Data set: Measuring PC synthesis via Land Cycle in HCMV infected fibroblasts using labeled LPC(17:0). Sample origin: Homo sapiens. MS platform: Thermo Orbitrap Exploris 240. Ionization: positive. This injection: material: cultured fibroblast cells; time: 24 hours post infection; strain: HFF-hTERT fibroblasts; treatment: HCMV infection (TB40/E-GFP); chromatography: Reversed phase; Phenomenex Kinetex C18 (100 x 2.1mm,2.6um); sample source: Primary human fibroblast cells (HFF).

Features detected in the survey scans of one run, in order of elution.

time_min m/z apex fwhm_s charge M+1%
0.41 513.8426 3.1e5 4 - -
0.41 350.9825 2.1e5 6 - -
0.75 513.8427 6.8e5 6 - -
1.43 490.6522 2.5e5 33 - -
1.43 365.1055 9.9e4 13 - -
1.44 779.4840 4.1e5 31 - -
1.44 775.4902 3.7e5 31 - -
1.44 546.6138 2.5e5 11 - -
1.44 488.6551 2.4e5 32 - -
1.44 954.3215 2.2e5 28 - -
1.44 1291.1991 2.0e5 20 - -
1.44 764.6185 1.9e5 11 - -
1.44 760.6248 1.9e5 13 - -
1.44 372.7380 1.8e5 32 - -
1.44 755.6686 1.8e5 11 - -
1.44 256.8207 1.7e5 29 - -
1.44 434.6907 1.6e5 29 - -
1.44 428.6995 1.5e5 11 - -
1.44 254.8237 1.4e5 18 - -
1.44 752.7099 1.3e5 10 - -
1.44 370.7410 1.3e5 8 - -
1.44 836.4072 1.2e5 11 - -
1.44 904.3505 1.1e5 27 - -
1.44 725.4823 1.1e5 17 - -
1.44 750.7131 1.0e5 13 - -
1.44 754.7074 1.0e5 10 - -
1.44 747.7546 9.7e4 11 - -
1.44 756.7043 9.3e4 7 - -
1.44 894.3653 8.9e4 10 - -
1.44 693.5075 7.9e4 9 - -
1.44 1290.7217 7.6e4 6 - -
1.44 773.5673 6.9e4 15 - -
1.46 777.4871 5.2e5 28 - -
1.46 548.6109 2.9e5 30 - -
1.46 1295.1968 2.2e5 11 - -
1.46 781.4809 2.2e5 31 - -
1.46 550.6079 1.9e5 30 - -
1.46 757.6653 1.5e5 11 - -
1.46 662.5313 1.5e5 22 - -
1.46 809.4252 1.1e5 11 - -
1.46 778.9667 1.0e5 11 - -
1.46 1130.1940 1.0e5 30 - -
1.46 1136.1852 9.7e4 27 - -
1.46 1304.1440 9.1e4 23 - -
1.46 761.6596 8.4e4 10 - -
1.46 957.3163 8.4e4 11 - -
1.47 772.5317 4.6e5 30 1 10
1.47 958.3152 4.0e5 29 1 18
1.47 770.5347 3.5e5 30 - -
1.47 778.4486 3.4e5 31 1 24
1.47 900.3567 3.3e5 28 - -
1.47 769.5733 2.6e5 17 - -
1.47 1298.1531 2.6e5 11 - -
1.47 1014.2768 2.5e5 25 - -
1.47 430.6966 2.4e5 34 - -
1.47 1296.1541 2.3e5 17 - -
1.47 722.4866 1.8e5 11 - -
1.47 1366.0214 1.6e5 9 - -
1.47 668.5222 1.6e5 11 - -
1.47 844.3950 1.6e5 17 - -
1.47 788.4334 1.6e5 12 - -
1.47 771.5705 1.5e5 18 - -
1.47 812.4205 1.4e5 14 - -
1.47 763.5821 1.3e5 11 - -
1.47 726.4808 1.3e5 16 - -
1.47 1294.1583 1.3e5 9 - -
1.47 951.3630 1.3e5 14 1 54
1.47 948.4052 1.3e5 10 1 55
1.47 1287.2823 1.2e5 4 - -
1.47 720.4898 1.1e5 23 1 63
1.47 779.9647 1.0e5 5 1 74
1.47 785.4374 9.9e4 7 - -
1.47 1279.2935 9.7e4 10 - -
1.47 1078.2264 9.2e4 14 - -
1.47 753.6716 9.0e4 11 - -
1.47 1300.6311 8.1e4 9 - -
1.47 986.2961 8.0e4 7 - -
1.47 1275.3736 7.6e4 18 - -
1.47 1061.8437 7.0e4 9 1 82
1.47 695.5049 7.0e4 12 - -
1.47 777.9679 6.7e4 6 - -
1.48 782.4425 7.7e5 29 1 20
1.48 780.4455 6.7e5 31 1 31
1.48 1310.0606 3.8e5 28 - -
1.48 767.5762 3.4e5 22 - -
1.48 1312.0567 3.1e5 15 - -
1.48 1305.1055 2.8e5 16 - -
1.48 898.3597 2.7e5 30 - -
1.48 1303.1084 2.7e5 19 - -
1.48 838.4040 2.5e5 17 - -
1.48 608.5664 2.2e5 31 - -
1.48 762.6220 2.1e5 11 - -
1.48 902.3535 2.1e5 13 - -
1.48 604.5725 2.1e5 33 - -
1.48 1018.2704 2.0e5 28 - -
1.48 1297.1945 1.9e5 5 - -
1.48 1286.2440 1.8e5 10 - -
1.48 1302.1498 1.8e5 8 - -
1.48 776.5256 1.8e5 13 - -
1.48 1290.2414 1.7e5 19 - -
1.48 811.4219 1.6e5 11 - -
1.48 768.5377 1.6e5 30 - -
1.48 1012.2801 1.5e5 30 - -
1.48 1278.3318 1.5e5 11 - -
1.48 1280.3289 1.4e5 8 - -
1.48 1020.2679 1.4e5 28 - -
1.48 759.6626 1.3e5 27 - -
1.48 1364.0251 1.1e5 17 - -
1.48 752.4646 1.1e5 7 - -
1.48 1309.1015 1.1e5 15 - -
1.48 953.8400 1.1e5 10 1 78
1.48 1271.3795 1.0e5 14 - -
1.48 1056.8881 9.9e4 8 - -
1.48 1274.3390 9.5e4 11 - -
1.48 775.0098 9.4e4 6 - -
1.48 1307.5833 9.3e4 6 - -
1.48 1064.8402 8.7e4 5 - -
1.48 1297.6733 8.7e4 4 - -
1.48 1294.2343 8.1e4 11 - -
1.48 1061.3632 8.0e4 6 - -
1.48 869.3800 7.8e4 7 - -
1.48 841.3995 7.7e4 9 - -
1.48 684.5860 7.5e4 9 - -
1.48 1657.8137 7.3e4 19 - -
1.48 696.5027 7.2e4 6 - -
1.48 1068.7964 7.1e4 5 - -
1.48 1062.3230 6.7e4 7 1 78
1.49 765.5793 2.7e5 17 - -
1.49 1293.1977 2.4e5 15 - -
1.49 1283.2875 1.6e5 9 - -
1.49 610.5636 1.4e5 22 - -
1.49 948.8850 1.2e5 7 - -
1.49 766.6153 1.2e5 11 - -
1.49 778.5225 9.5e4 13 - -
1.49 956.8360 9.3e4 9 - -
1.49 1054.4113 8.9e4 4 1 54
1.49 1029.3887 8.1e4 7 - -
1.49 944.9283 7.9e4 6 1 95
1.49 782.9602 7.8e4 3 - -
1.50 432.6936 2.6e5 35 - -
1.50 664.5285 2.4e5 11 1 53
1.50 1288.2427 2.2e5 16 - -
1.50 962.3092 1.7e5 16 - -
1.50 1281.2903 1.4e5 18 - -
1.50 953.3603 1.4e5 16 1 60
1.50 1276.3349 1.3e5 12 - -
1.50 1076.2296 1.1e5 10 - -
1.50 810.4231 1.0e5 11 - -
1.50 964.3066 9.3e4 26 - -
1.50 602.5754 8.7e4 5 - -
1.50 1064.3213 7.5e4 7 - -
1.50 1032.8650 7.4e4 9 - -
1.50 946.4072 7.2e4 13 - -
1.50 792.4263 7.1e4 12 - -
1.51 1308.0635 4.8e5 26 - -
1.51 1306.0662 3.3e5 26 - -
1.51 842.3981 2.9e5 20 - -
1.51 960.3119 2.7e5 27 - -
1.51 1016.2738 2.6e5 20 - -
1.51 1300.1513 2.2e5 11 - -
1.51 1314.0547 1.8e5 28 - -
1.51 1368.0191 1.5e5 7 1 40
1.51 949.8832 1.3e5 13 1 80
1.51 783.4775 1.2e5 14 - -
1.51 1284.2486 1.0e5 14 - -
1.51 1301.6300 9.9e4 4 - -
1.51 846.3920 9.7e4 16 - -
1.51 1299.1896 9.7e4 13 - -
1.51 781.9621 9.3e4 9 - -
1.51 1282.3266 8.8e4 23 - -
1.51 1273.3770 8.4e4 16 - -
1.51 1485.9355 7.8e4 25 - -
1.51 1022.2652 7.5e4 26 - -
1.51 755.4604 7.1e4 9 - -
1.51 564.3588 6.6e4 18 - -
1.52 784.4395 6.5e5 29 - -
1.52 956.3184 3.8e5 28 - -
1.52 786.4365 3.3e5 31 - -
1.52 840.4012 3.1e5 28 - -
1.52 724.4837 2.1e5 28 - -
1.52 1304.0698 2.1e5 28 - -
1.52 896.3630 2.0e5 18 - -
1.52 1307.1048 1.8e5 10 - -
1.52 758.6273 1.3e5 11 - -
1.52 753.4635 1.0e5 16 - -
1.52 814.4173 9.5e4 8 - -
1.52 1072.2352 9.3e4 21 - -
1.52 957.8345 8.9e4 6 1 59
1.52 751.4663 7.9e4 12 - -
1.52 1221.1268 7.0e4 8 - -
1.53 773.4932 2.0e5 29 - -
1.53 1425.9785 1.1e5 12 - -
1.53 1302.0720 1.0e5 11 - -
1.53 754.4624 8.8e4 10 - -
1.53 1295.6764 8.2e4 9 - -
1.53 1063.8424 7.8e4 6 - -
1.53 520.3326 7.6e4 10 - -
1.53 1128.1967 6.7e4 6 - -
1.53 950.4016 6.7e4 13 - -
1.54 217.1044 1.2e5 9 - -
